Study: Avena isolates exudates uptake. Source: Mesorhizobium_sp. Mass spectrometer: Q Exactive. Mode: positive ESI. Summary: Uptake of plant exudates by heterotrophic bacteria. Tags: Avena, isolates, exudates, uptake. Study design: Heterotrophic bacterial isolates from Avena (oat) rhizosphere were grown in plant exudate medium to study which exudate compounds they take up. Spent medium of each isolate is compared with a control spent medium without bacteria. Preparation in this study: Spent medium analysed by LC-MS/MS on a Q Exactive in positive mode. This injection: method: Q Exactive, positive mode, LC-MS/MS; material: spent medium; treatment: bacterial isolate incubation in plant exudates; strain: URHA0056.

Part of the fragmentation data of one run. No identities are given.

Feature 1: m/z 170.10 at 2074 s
# HIGH (>30%)
72.0453	89.0717	170.0969
# LOW (<10%)
118.0529

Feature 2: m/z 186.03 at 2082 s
# HIGH (>30%)
88.0223	163.0186	181.0293
# LOW (<10%)
83.0863	108.1338	130.9384	165.1626	166.8679

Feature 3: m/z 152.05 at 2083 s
# HIGH (>30%)
152.0478
# MID (10-30%)
58.0662	59.0740
# LOW (<10%)
57.9568	84.8778

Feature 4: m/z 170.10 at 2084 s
# HIGH (>30%)
72.0452	89.0718	170.0966
# LOW (<10%)
81.8968	101.0359

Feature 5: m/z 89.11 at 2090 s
# HIGH (>30%)
70.0661	72.0453	72.0817
# LOW (<10%)
71.0694

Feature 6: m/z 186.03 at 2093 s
# HIGH (>30%)
88.0222	163.0185	181.0291
# LOW (<10%)
71.9649	139.0179

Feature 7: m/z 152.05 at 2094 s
# HIGH (>30%)
59.0739	152.0475
# MID (10-30%)
58.0661
# LOW (<10%)
50.9823	52.9741	62.0827	65.9570

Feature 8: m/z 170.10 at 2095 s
# HIGH (>30%)
72.0454	89.0718	170.0968
# LOW (<10%)
93.0581	138.0367

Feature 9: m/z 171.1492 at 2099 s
# HIGH (>30%)
72.0454	89.0717	171.1495
# LOW (<10%)
83.0866	150.0981

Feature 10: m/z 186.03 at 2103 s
# HIGH (>30%)
88.0224	163.0185	181.0289
# LOW (<10%)
89.0007

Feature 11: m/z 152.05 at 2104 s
# HIGH (>30%)
59.0740	152.0476
# MID (10-30%)
58.0662
# LOW (<10%)
66.9309

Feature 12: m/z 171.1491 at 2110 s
# HIGH (>30%)
72.0453	89.0716	171.1495
# LOW (<10%)
55.0552	83.0862
